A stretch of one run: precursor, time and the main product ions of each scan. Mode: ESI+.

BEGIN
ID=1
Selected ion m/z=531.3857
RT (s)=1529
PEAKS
531.386 / 999
90.977 / 119
414.314 / 53
210.129 / 52
258.067 / 38
420.358 / 36
223.134 / 33
362.288 / 32
503.442 / 31
190.126 / 30
END

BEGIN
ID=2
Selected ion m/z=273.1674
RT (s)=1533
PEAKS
273.167 / 999
172.075 / 232
159.068 / 209
160.072 / 133
174.129 / 92
130.066 / 78
205.047 / 76
120.045 / 58
158.101 / 51
190.999 / 51
END

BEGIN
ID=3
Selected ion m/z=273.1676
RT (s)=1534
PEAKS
273.168 / 999
172.076 / 121
144.081 / 100
140.049 / 98
172.993 / 96
116.047 / 58
131.959 / 58
167.974 / 56
145.048 / 48
159.067 / 48
END

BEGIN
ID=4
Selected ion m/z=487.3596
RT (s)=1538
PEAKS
487.360 / 999
194.114 / 169
158.965 / 131
165.112 / 110
166.119 / 90
226.952 / 89
90.978 / 80
216.920 / 77
330.313 / 68
81.070 / 62
END

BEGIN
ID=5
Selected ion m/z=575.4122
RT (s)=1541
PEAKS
575.414 / 999
199.137 / 160
214.162 / 127
186.092 / 93
239.183 / 87
300.265 / 87
227.166 / 84
273.150 / 84
242.930 / 82
157.023 / 80
END

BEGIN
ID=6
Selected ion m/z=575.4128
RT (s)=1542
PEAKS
575.412 / 999
173.131 / 89
90.977 / 88
130.120 / 72
278.187 / 70
208.122 / 69
135.104 / 67
462.405 / 65
270.225 / 60
134.095 / 58
END

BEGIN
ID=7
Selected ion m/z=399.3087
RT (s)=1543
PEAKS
399.309 / 999
81.018 / 168
102.127 / 93
78.000 / 81
158.964 / 73
184.114 / 66
363.194 / 58
94.025 / 56
64.927 / 55
288.264 / 46
END

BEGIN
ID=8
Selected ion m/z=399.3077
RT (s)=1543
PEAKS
399.308 / 999
81.018 / 178
90.976 / 115
165.115 / 94
74.096 / 89
59.059 / 84
194.113 / 83
95.032 / 64
275.203 / 57
354.126 / 57
END

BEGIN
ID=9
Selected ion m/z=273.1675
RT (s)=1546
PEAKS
273.167 / 999
172.076 / 279
68.011 / 74
186.054 / 73
173.078 / 60
159.066 / 54
237.185 / 54
145.052 / 52
205.047 / 46
130.066 / 41
END

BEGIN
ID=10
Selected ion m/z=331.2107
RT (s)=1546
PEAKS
331.211 / 999
171.104 / 170
299.152 / 160
117.070 / 128
194.113 / 128
261.142 / 128
295.154 / 114
301.164 / 104
302.171 / 101
144.080 / 97
END

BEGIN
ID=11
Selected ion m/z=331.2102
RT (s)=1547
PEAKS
331.211 / 999
287.148 / 114
134.096 / 108
158.095 / 108
265.104 / 108
194.115 / 103
138.084 / 85
157.088 / 83
285.136 / 79
289.075 / 79
END

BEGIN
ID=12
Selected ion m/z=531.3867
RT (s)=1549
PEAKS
531.388 / 999
90.976 / 158
185.072 / 85
514.439 / 63
67.055 / 62
224.144 / 56
485.194 / 56
219.194 / 54
133.101 / 50
174.124 / 50
END

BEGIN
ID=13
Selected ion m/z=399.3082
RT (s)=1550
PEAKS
399.310 / 999
81.019 / 233
101.074 / 170
150.087 / 104
198.129 / 104
128.953 / 93
105.069 / 86
165.104 / 84
326.122 / 84
104.994 / 82
END

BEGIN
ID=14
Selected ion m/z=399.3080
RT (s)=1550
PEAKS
399.307 / 999
81.018 / 144
108.046 / 73
179.180 / 71
59.062 / 68
81.069 / 62
157.091 / 58
211.098 / 58
82.022 / 56
133.023 / 56
END

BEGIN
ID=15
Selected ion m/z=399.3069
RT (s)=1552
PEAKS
399.308 / 999
59.049 / 112
81.017 / 105
195.117 / 93
150.089 / 86
165.120 / 84
71.068 / 79
235.059 / 76
59.060 / 74
90.977 / 62
END

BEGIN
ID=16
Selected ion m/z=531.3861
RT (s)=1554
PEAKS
531.386 / 999
158.964 / 95
529.364 / 67
258.954 / 56
529.464 / 55
226.954 / 50
89.062 / 49
178.156 / 44
101.069 / 42
195.097 / 42
END

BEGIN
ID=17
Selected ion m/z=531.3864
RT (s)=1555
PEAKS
531.386 / 999
90.976 / 148
158.967 / 115
62.981 / 102
529.459 / 77
198.997 / 61
191.008 / 54
203.079 / 50
361.278 / 50
146.003 / 48
END

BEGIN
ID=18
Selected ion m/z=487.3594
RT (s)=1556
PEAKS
487.360 / 999
158.965 / 117
165.112 / 108
194.116 / 106
81.017 / 78
184.110 / 50
90.977 / 48
352.244 / 43
226.951 / 41
330.222 / 40
END

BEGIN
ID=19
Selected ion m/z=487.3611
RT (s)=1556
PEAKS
487.359 / 999
210.109 / 149
165.110 / 120
90.977 / 110
226.950 / 75
151.092 / 50
282.983 / 49
106.068 / 47
81.016 / 45
134.093 / 44
END

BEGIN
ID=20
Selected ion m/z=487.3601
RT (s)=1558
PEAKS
487.361 / 999
194.117 / 113
165.113 / 105
81.018 / 93
90.977 / 82
176.143 / 65
99.032 / 51
150.087 / 50
149.073 / 46
80.947 / 44
END

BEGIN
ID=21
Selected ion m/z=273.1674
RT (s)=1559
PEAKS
273.167 / 999
159.067 / 104
146.094 / 91
172.076 / 79
130.065 / 77
171.094 / 75
105.034 / 71
147.003 / 68
131.962 / 66
160.071 / 55
END

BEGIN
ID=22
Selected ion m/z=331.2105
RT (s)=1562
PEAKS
331.214 / 999
158.097 / 208
123.079 / 142
57.069 / 134
210.127 / 131
243.100 / 121
194.118 / 113
299.155 / 105
109.105 / 103
98.987 / 92
END

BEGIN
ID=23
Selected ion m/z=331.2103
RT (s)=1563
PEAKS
331.210 / 999
194.115 / 140
74.096 / 105
158.097 / 103
222.129 / 103
265.105 / 88
302.171 / 83
151.037 / 81
118.063 / 76
172.108 / 76
END

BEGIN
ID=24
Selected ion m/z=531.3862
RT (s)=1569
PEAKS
531.385 / 999
313.858 / 146
210.129 / 76
248.143 / 76
157.089 / 66
529.463 / 65
226.949 / 64
253.146 / 55
189.102 / 52
251.170 / 52
END

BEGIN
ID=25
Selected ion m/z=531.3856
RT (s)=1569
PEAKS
531.386 / 999
90.978 / 144
244.134 / 55
254.192 / 45
529.455 / 42
276.176 / 37
212.140 / 36
91.977 / 35
327.040 / 35
227.166 / 34
END

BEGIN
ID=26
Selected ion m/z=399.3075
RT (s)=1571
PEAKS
399.309 / 999
90.976 / 110
46.063 / 104
55.053 / 90
79.955 / 86
81.018 / 84
101.070 / 84
135.118 / 82
119.006 / 76
165.106 / 76
END

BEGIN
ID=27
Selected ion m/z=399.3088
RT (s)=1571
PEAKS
399.308 / 999
81.017 / 115
165.112 / 87
94.028 / 66
204.029 / 50
90.976 / 49
145.103 / 47
108.019 / 46
265.139 / 46
210.110 / 40
END

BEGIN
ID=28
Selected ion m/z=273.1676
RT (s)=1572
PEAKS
273.166 / 999
159.070 / 93
172.069 / 51
120.044 / 47
115.052 / 43
105.047 / 41
130.068 / 35
173.076 / 33
254.257 / 33
131.069 / 32
END

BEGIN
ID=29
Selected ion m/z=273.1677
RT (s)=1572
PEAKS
273.168 / 999
159.067 / 136
160.075 / 109
258.127 / 105
62.977 / 95
195.100 / 95
173.059 / 92
172.074 / 90
160.068 / 87
117.070 / 85
END

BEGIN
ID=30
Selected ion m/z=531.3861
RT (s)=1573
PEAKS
531.388 / 999
158.096 / 57
90.978 / 54
222.128 / 54
123.039 / 53
226.953 / 51
306.225 / 45
250.157 / 37
489.879 / 34
182.095 / 33
END

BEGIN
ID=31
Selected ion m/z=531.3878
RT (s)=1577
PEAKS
531.387 / 999
358.220 / 75
157.087 / 73
320.237 / 73
304.204 / 72
136.110 / 67
279.193 / 67
134.097 / 62
225.144 / 62
193.047 / 59
END

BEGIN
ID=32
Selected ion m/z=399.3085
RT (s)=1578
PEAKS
399.309 / 999
81.018 / 525
167.104 / 129
102.131 / 87
194.113 / 65
213.141 / 65
250.182 / 65
78.008 / 64
94.028 / 62
129.986 / 62
END

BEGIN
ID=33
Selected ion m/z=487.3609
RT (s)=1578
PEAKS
487.361 / 999
165.113 / 154
81.018 / 113
158.964 / 94
194.116 / 86
193.110 / 70
94.027 / 61
205.092 / 61
195.106 / 60
122.057 / 58
END

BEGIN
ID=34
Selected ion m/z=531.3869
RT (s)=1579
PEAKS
531.386 / 999
226.952 / 120
529.457 / 118
208.115 / 89
419.249 / 89
184.112 / 87
404.336 / 82
218.105 / 80
224.143 / 80
176.066 / 78
END

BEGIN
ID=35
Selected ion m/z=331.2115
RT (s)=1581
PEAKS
331.213 / 999
158.098 / 121
198.126 / 119
106.068 / 82
301.178 / 62
183.103 / 59
300.159 / 59
231.062 / 55
177.147 / 53
285.136 / 51
END

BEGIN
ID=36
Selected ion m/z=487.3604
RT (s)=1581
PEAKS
487.362 / 999
194.116 / 172
165.112 / 133
81.018 / 93
158.965 / 77
90.977 / 74
94.027 / 74
174.125 / 52
136.073 / 49
414.269 / 39
END

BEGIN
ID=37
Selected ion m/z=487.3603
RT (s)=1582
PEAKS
487.361 / 999
194.113 / 140
165.113 / 125
81.017 / 110
193.105 / 71
306.239 / 54
275.260 / 47
319.130 / 47
162.999 / 46
327.185 / 46
END

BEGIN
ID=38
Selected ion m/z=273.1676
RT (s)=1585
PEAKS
273.169 / 999
159.068 / 102
77.036 / 100
111.045 / 85
55.052 / 71
128.049 / 64
258.132 / 63
209.126 / 56
73.029 / 55
101.060 / 52
END

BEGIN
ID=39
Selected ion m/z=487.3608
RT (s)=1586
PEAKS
487.362 / 999
158.965 / 132
81.018 / 116
194.113 / 99
90.977 / 87
216.927 / 73
165.114 / 67
211.130 / 60
212.104 / 52
350.983 / 49
END

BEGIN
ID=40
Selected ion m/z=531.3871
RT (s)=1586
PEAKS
531.386 / 999
159.104 / 56
463.150 / 51
216.174 / 50
234.128 / 49
262.159 / 45
144.106 / 43
222.128 / 43
266.188 / 43
376.296 / 43
END

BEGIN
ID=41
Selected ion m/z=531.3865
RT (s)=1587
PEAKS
531.388 / 999
529.460 / 191
64.976 / 73
226.952 / 70
529.550 / 65
239.168 / 55
336.261 / 53
95.084 / 48
103.130 / 48
215.183 / 48
END

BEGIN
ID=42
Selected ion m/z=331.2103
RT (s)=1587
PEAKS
331.212 / 999
118.067 / 154
195.121 / 150
128.953 / 142
286.148 / 131
98.983 / 129
144.080 / 129
91.058 / 115
143.073 / 107
160.074 / 100
END

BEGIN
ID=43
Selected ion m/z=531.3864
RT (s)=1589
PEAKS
531.387 / 999
90.977 / 64
166.124 / 54
529.474 / 53
158.098 / 50
238.157 / 49
474.354 / 49
503.824 / 49
157.089 / 48
469.370 / 48
END

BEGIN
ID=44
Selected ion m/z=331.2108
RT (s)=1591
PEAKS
331.211 / 999
174.125 / 100
185.114 / 93
110.104 / 87
240.270 / 86
98.984 / 71
300.161 / 67
239.161 / 66
301.171 / 62
117.072 / 57
END

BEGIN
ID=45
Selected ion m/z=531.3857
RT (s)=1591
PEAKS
531.385 / 999
90.976 / 133
226.950 / 96
263.165 / 75
158.963 / 71
81.019 / 68
222.127 / 62
308.231 / 60
458.252 / 60
200.142 / 56
END

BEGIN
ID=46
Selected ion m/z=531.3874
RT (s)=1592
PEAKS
531.386 / 999
236.142 / 75
90.976 / 57
222.127 / 46
251.126 / 43
529.463 / 40
124.120 / 34
444.275 / 28
247.132 / 27
212.143 / 23
END

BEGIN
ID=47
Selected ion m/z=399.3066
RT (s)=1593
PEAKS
399.310 / 999
101.071 / 104
108.042 / 95
140.021 / 73
158.964 / 72
155.109 / 68
95.034 / 64
194.023 / 63
231.087 / 63
138.058 / 61
END

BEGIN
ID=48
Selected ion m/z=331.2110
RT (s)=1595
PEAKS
331.214 / 999
158.096 / 264
194.122 / 146
300.159 / 135
147.102 / 132
145.092 / 125
189.012 / 125
313.131 / 122
301.172 / 115
233.151 / 112
END

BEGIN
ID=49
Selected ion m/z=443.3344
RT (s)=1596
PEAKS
443.333 / 999
129.987 / 59
59.049 / 55
195.998 / 55
286.166 / 53
398.373 / 50
266.191 / 43
59.058 / 38
181.128 / 35
397.184 / 31
END

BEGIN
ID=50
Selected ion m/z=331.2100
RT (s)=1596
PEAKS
331.210 / 999
301.171 / 193
170.099 / 123
57.069 / 121
157.088 / 90
135.103 / 85
198.132 / 83
126.044 / 81
73.027 / 78
90.979 / 78
END

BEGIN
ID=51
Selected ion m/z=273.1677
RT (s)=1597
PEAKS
273.167 / 999
158.062 / 130
172.076 / 120
147.006 / 90
115.053 / 71
159.068 / 71
149.135 / 68
148.976 / 66
175.129 / 66
132.986 / 59
END

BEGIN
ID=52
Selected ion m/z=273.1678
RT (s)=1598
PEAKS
273.167 / 999
159.068 / 254
172.077 / 153
173.080 / 64
143.074 / 60
131.962 / 56
172.990 / 56
205.083 / 52
195.138 / 47
219.138 / 47
END

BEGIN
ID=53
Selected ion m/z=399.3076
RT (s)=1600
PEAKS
399.308 / 999
108.042 / 105
194.116 / 74
98.988 / 67
122.061 / 67
184.110 / 59
81.068 / 58
103.012 / 53
265.100 / 53
210.105 / 52
END

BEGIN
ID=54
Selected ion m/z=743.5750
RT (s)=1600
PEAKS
743.578 / 999
176.066 / 113
265.962 / 100
103.045 / 98
741.507 / 95
199.991 / 89
572.511 / 89
90.965 / 87
238.160 / 82
641.567 / 82
END

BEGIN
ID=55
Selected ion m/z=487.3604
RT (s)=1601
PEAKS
487.361 / 999
165.113 / 260
194.115 / 215
57.070 / 159
81.019 / 127
162.059 / 119
304.207 / 96
90.977 / 68
191.077 / 68
93.057 / 65
END

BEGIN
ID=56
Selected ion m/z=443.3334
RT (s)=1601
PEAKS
443.334 / 999
303.192 / 97
193.089 / 66
134.098 / 64
156.078 / 64
97.102 / 63
160.114 / 59
93.069 / 52
172.038 / 52
158.964 / 50
END

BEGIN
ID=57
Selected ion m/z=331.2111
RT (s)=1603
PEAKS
331.210 / 999
301.173 / 131
158.100 / 104
285.140 / 87
284.261 / 80
55.054 / 76
88.021 / 74
158.112 / 68
129.985 / 66
115.052 / 63
END

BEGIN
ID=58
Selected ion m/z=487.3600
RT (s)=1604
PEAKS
487.359 / 999
194.115 / 201
81.019 / 131
226.952 / 94
318.221 / 74
216.927 / 73
158.965 / 64
189.106 / 57
247.054 / 57
71.982 / 55
END

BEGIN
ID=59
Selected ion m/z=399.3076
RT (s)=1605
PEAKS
399.309 / 999
81.019 / 126
90.978 / 78
108.041 / 69
164.105 / 69
150.088 / 61
181.075 / 56
263.060 / 55
123.117 / 52
193.082 / 51
END

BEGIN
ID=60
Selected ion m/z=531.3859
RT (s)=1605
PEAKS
531.386 / 999
158.968 / 103
529.460 / 98
199.137 / 89
151.104 / 87
363.932 / 68
90.979 / 65
227.164 / 65
124.078 / 63
156.079 / 58
END

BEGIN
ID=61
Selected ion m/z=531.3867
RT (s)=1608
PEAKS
531.385 / 999
90.977 / 95
120.083 / 84
59.061 / 80
158.963 / 80
292.205 / 72
327.680 / 68
345.334 / 68
131.074 / 64
123.101 / 60
END

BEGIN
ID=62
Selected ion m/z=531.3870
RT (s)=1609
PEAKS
531.386 / 999
158.964 / 67
292.208 / 67
236.147 / 63
250.165 / 63
486.402 / 62
158.096 / 59
426.229 / 59
191.074 / 58
211.139 / 52
END

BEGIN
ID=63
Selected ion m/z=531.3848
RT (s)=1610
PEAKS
531.387 / 999
236.140 / 101
224.141 / 91
529.456 / 87
226.948 / 81
171.102 / 79
458.376 / 79
172.114 / 71
143.087 / 68
158.967 / 64
END

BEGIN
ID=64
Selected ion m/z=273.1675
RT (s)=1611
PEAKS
273.167 / 999
172.076 / 251
159.068 / 243
173.078 / 171
113.098 / 140
185.106 / 126
130.063 / 123
62.927 / 117
147.003 / 111
84.078 / 103
END

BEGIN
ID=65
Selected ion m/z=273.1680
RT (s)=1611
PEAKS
273.169 / 999
159.070 / 230
172.076 / 214
130.065 / 141
131.962 / 134
177.963 / 101
162.053 / 93
231.124 / 93
83.084 / 86
127.054 / 86
END

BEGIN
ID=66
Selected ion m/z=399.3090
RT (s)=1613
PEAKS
399.308 / 999
94.026 / 123
243.131 / 75
263.037 / 60
101.068 / 57
90.981 / 55
198.130 / 55
384.217 / 53
91.055 / 50
137.022 / 46
END

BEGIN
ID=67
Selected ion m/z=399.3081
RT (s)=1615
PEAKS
399.308 / 999
81.017 / 339
81.072 / 157
194.117 / 155
131.008 / 133
46.064 / 125
103.129 / 108
90.976 / 88
62.982 / 86
236.125 / 86
END

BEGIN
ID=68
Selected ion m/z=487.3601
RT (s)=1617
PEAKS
487.359 / 999
194.115 / 119
165.111 / 104
90.976 / 71
102.125 / 53
226.952 / 50
81.019 / 47
198.092 / 43
375.186 / 43
158.968 / 41
END

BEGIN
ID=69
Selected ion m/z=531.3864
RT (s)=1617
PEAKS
531.386 / 999
90.978 / 89
226.952 / 82
174.129 / 55
149.116 / 50
157.093 / 50
132.101 / 42
101.075 / 38
173.122 / 38
264.175 / 38
END

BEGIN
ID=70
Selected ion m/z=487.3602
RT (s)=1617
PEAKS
487.363 / 999
194.117 / 304
165.115 / 210
81.018 / 164
360.272 / 92
46.026 / 88
69.071 / 82
68.022 / 80
153.054 / 80
122.059 / 78
END

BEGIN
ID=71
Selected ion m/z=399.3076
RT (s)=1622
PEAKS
399.308 / 999
81.017 / 125
94.027 / 74
73.028 / 47
93.058 / 45
188.069 / 40
211.119 / 37
174.124 / 35
387.177 / 33
377.217 / 32
END

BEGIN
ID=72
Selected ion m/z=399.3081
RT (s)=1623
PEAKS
399.307 / 999
90.976 / 176
94.029 / 153
81.019 / 126
101.070 / 69
198.127 / 64
122.059 / 60
69.044 / 59
174.127 / 50
157.089 / 44
END

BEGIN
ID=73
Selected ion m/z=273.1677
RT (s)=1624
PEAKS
273.168 / 999
130.066 / 139
159.072 / 127
173.077 / 96
172.074 / 89
217.132 / 78
111.043 / 77
172.085 / 69
198.129 / 60
85.039 / 55
END

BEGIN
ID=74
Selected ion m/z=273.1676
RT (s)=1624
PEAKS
273.168 / 999
159.068 / 316
131.069 / 125
190.984 / 122
115.053 / 97
215.028 / 97
193.084 / 94
130.064 / 92
126.035 / 74
120.042 / 69
END

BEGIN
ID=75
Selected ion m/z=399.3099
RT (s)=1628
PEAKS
399.308 / 999
81.018 / 172
94.026 / 136
194.114 / 117
64.978 / 115
158.965 / 108
123.116 / 98
74.095 / 87
90.976 / 87
122.059 / 87
END

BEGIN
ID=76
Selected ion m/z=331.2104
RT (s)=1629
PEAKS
331.210 / 999
134.096 / 170
158.096 / 110
259.120 / 88
157.091 / 79
111.042 / 75
191.096 / 75
197.081 / 64
80.058 / 57
119.084 / 57
END

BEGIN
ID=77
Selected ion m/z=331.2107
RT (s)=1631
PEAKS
331.210 / 999
158.097 / 259
180.081 / 135
301.166 / 104
91.052 / 91
286.142 / 80
201.048 / 69
107.084 / 66
159.101 / 66
303.177 / 64
END

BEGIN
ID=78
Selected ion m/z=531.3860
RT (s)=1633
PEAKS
531.386 / 999
90.977 / 72
159.105 / 60
250.162 / 60
195.097 / 56
290.190 / 56
529.544 / 56
187.092 / 52
350.194 / 52
358.255 / 49
END

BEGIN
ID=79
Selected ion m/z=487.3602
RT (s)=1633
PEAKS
487.360 / 999
165.113 / 158
194.116 / 72
265.185 / 54
94.026 / 53
81.022 / 50
276.966 / 48
149.019 / 46
181.088 / 45
281.937 / 44
END

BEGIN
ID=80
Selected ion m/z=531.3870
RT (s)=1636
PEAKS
531.387 / 999
158.964 / 145
90.977 / 116
529.558 / 93
73.027 / 72
151.099 / 67
165.116 / 67
251.168 / 67
77.011 / 66
236.142 / 66
END

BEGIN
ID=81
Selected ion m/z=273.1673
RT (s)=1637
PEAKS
273.168 / 999
159.069 / 406
172.077 / 131
131.963 / 103
102.127 / 93
104.051 / 91
62.927 / 84
173.084 / 84
219.173 / 74
130.066 / 67
END

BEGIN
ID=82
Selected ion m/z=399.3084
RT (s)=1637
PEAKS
399.309 / 999
81.018 / 137
90.977 / 109
158.965 / 104
91.058 / 87
160.113 / 85
129.986 / 75
194.117 / 72
94.026 / 70
128.953 / 62
END

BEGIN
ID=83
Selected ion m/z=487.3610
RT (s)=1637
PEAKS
487.360 / 999
194.114 / 109
81.019 / 81
158.963 / 76
216.926 / 60
287.175 / 58
226.951 / 57
165.112 / 54
69.070 / 51
149.015 / 48
END

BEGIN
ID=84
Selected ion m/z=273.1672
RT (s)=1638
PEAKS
273.167 / 999
159.069 / 246
131.961 / 128
175.065 / 106
118.066 / 98
130.063 / 73
172.078 / 59
186.079 / 57
58.064 / 55
117.058 / 49
END

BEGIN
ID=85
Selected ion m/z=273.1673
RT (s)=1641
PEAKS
273.167 / 999
173.079 / 112
172.077 / 85
121.047 / 69
62.981 / 67
159.071 / 64
176.989 / 64
230.140 / 56
132.987 / 53
145.052 / 50
END

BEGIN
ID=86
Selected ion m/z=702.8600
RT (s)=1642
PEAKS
226.953 / 999
90.977 / 734
158.966 / 164
362.929 / 119
294.940 / 117
322.254 / 65
146.097 / 62
700.670 / 62
227.952 / 60
101.070 / 59
END

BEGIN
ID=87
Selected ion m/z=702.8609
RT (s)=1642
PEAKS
226.952 / 999
90.977 / 494
156.956 / 123
158.964 / 104
292.930 / 97
91.980 / 94
362.926 / 94
101.072 / 92
89.060 / 86
700.562 / 78
END

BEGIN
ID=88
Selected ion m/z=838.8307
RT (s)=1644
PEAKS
90.977 / 999
226.952 / 784
362.926 / 247
158.964 / 223
430.916 / 151
156.954 / 133
294.940 / 112
292.928 / 106
224.943 / 66
496.894 / 35
END

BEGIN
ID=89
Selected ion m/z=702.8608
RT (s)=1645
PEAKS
226.952 / 999
90.977 / 647
158.963 / 124
362.927 / 103
156.953 / 100
294.937 / 77
292.931 / 57
288.925 / 51
227.954 / 47
224.942 / 39
END

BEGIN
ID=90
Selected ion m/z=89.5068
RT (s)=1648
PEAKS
55.934 / 999
57.934 / 495
81.938 / 303
72.936 / 136
59.930 / 123
53.938 / 49
71.928 / 46
79.942 / 34
END

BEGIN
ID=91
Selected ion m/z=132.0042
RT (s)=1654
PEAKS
88.992 / 999
60.986 / 961
67.935 / 529
90.990 / 279
62.981 / 270
72.936 / 247
56.941 / 241
90.904 / 209
57.933 / 188
55.933 / 185
END

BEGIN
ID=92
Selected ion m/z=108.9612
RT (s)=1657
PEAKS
82.996 / 999
77.998 / 887
68.993 / 608
87.004 / 177
55.935 / 159
97.000 / 140
81.999 / 127
81.937 / 114
72.936 / 107
99.948 / 88
END

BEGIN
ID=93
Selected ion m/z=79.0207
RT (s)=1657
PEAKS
63.997 / 999
79.021 / 770
61.010 / 103
48.973 / 101
62.989 / 97
62.018 / 61
72.937 / 61
46.994 / 40
65.003 / 32
58.985 / 31
END

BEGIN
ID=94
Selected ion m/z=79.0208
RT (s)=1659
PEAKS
63.997 / 999
79.021 / 461
46.994 / 277
61.010 / 161
62.017 / 62
62.989 / 62
67.993 / 44
END

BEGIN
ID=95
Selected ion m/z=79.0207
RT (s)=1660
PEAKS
63.997 / 999
79.021 / 389
46.994 / 120
62.989 / 112
62.017 / 83
75.495 / 37
END

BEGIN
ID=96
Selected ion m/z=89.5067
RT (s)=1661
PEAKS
55.934 / 999
81.937 / 618
57.934 / 488
72.936 / 117
85.993 / 79
53.941 / 75
59.930 / 75
71.929 / 48
67.950 / 34
END

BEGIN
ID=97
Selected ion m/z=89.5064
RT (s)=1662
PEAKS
82.996 / 999
55.934 / 495
87.004 / 383
68.993 / 343
77.998 / 185
81.937 / 160
78.999 / 132
75.987 / 129
72.936 / 85
88.004 / 78
END

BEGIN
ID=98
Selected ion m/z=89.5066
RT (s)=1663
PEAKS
77.999 / 999
55.934 / 826
82.996 / 727
81.936 / 285
72.936 / 227
87.004 / 197
71.929 / 186
68.993 / 163
78.998 / 150
57.933 / 116
END

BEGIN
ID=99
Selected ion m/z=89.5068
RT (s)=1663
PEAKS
55.934 / 999
81.937 / 681
57.934 / 546
59.929 / 215
72.937 / 131
77.998 / 126
68.952 / 99
53.939 / 93
78.979 / 75
69.936 / 73
END

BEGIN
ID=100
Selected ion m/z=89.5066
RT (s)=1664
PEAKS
82.996 / 999
77.998 / 594
55.934 / 425
81.937 / 350
68.992 / 241
87.004 / 210
78.997 / 87
75.985 / 59
72.938 / 51
88.004 / 47
END

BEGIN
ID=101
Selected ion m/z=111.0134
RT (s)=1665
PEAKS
82.997 / 999
68.994 / 573
77.999 / 527
83.997 / 458
78.998 / 420
97.992 / 362
87.003 / 330
55.934 / 298
97.999 / 287
57.934 / 261
END

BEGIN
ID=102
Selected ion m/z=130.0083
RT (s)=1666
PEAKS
88.981 / 999
116.987 / 331
88.992 / 237
60.986 / 202
78.996 / 202
86.016 / 136
84.080 / 109
102.013 / 55
88.110 / 52
55.934 / 39
END

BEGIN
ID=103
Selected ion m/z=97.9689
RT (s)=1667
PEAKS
77.021 / 999
55.020 / 261
63.017 / 259
77.998 / 204
68.008 / 182
82.996 / 125
56.941 / 103
95.019 / 103
55.934 / 87
57.934 / 79
END

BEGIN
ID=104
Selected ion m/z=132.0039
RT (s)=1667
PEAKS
88.993 / 999
60.986 / 962
62.981 / 485
90.988 / 369
78.996 / 245
80.992 / 226
55.934 / 108
118.994 / 104
92.902 / 80
90.905 / 76
END

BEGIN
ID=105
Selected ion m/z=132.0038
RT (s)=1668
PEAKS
60.986 / 999
88.992 / 872
90.988 / 501
62.983 / 226
118.996 / 184
78.996 / 115
71.929 / 97
90.978 / 89
55.933 / 81
90.904 / 80
END

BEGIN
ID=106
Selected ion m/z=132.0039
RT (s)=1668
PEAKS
88.992 / 999
60.986 / 766
78.997 / 320
118.994 / 256
90.988 / 246
55.933 / 222
80.992 / 185
62.981 / 169
50.012 / 137
60.956 / 122
END

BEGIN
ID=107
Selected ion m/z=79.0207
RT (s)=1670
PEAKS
63.997 / 999
79.021 / 524
61.010 / 128
62.018 / 87
62.990 / 70
46.995 / 50
END

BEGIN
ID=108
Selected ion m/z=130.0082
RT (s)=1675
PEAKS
60.986 / 999
88.992 / 786
62.982 / 548
55.934 / 292
90.988 / 277
116.997 / 131
62.928 / 102
78.996 / 91
71.929 / 80
118.996 / 80
END

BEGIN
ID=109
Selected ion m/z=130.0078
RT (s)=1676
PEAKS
60.986 / 999
88.993 / 745
62.981 / 551
90.989 / 336
46.986 / 306
55.934 / 203
78.998 / 151
56.942 / 145
118.993 / 124
57.936 / 97
END

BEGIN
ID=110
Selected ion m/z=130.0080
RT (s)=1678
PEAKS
88.992 / 999
60.986 / 896
55.934 / 479
62.982 / 470
78.997 / 313
90.989 / 282
72.937 / 162
45.978 / 146
59.930 / 131
67.934 / 114
END

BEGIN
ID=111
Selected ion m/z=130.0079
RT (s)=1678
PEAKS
88.992 / 999
60.986 / 513
78.997 / 461
55.934 / 270
57.934 / 224
118.994 / 187
62.982 / 141
83.991 / 106
80.993 / 80
117.001 / 78
END

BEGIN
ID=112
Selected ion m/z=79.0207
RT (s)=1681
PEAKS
63.997 / 999
79.021 / 459
61.010 / 161
62.018 / 103
62.990 / 52
46.994 / 48
END

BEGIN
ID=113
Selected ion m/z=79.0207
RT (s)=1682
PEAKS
63.997 / 999
79.021 / 457
61.010 / 110
62.018 / 72
46.994 / 64
62.989 / 55
48.974 / 50
END

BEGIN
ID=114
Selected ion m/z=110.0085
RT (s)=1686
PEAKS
77.998 / 999
82.997 / 591
97.994 / 180
68.993 / 164
96.989 / 121
87.004 / 103
96.999 / 100
93.032 / 92
81.936 / 59
END

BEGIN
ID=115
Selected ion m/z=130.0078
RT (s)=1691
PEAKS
60.986 / 999
88.992 / 753
62.982 / 693
90.988 / 574
55.934 / 394
118.994 / 224
116.998 / 164
57.934 / 148
71.930 / 127
59.930 / 123
END

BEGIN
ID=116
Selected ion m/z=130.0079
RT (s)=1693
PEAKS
60.986 / 999
62.982 / 639
88.993 / 613
67.934 / 267
69.069 / 264
79.000 / 237
118.993 / 228
90.988 / 211
55.935 / 201
57.071 / 148
END

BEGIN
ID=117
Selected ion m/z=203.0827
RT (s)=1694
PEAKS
185.071 / 999
203.081 / 445
186.073 / 165
116.976 / 105
162.974 / 88
77.038 / 81
155.058 / 71
130.065 / 64
74.063 / 47
105.042 / 47
END

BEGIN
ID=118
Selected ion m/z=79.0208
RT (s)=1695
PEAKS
63.997 / 999
79.021 / 641
61.010 / 141
62.018 / 51
48.974 / 48
62.989 / 35
END

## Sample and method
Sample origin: Pseudomonas aeruginosa
Acquired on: timsTOF Pro
Method: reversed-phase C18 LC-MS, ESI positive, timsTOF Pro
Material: bacterial cell pellet
Extract: methanol
Medium: LB medium
Strain: isolate F2030
Time: grown to OD600 about 2
Project: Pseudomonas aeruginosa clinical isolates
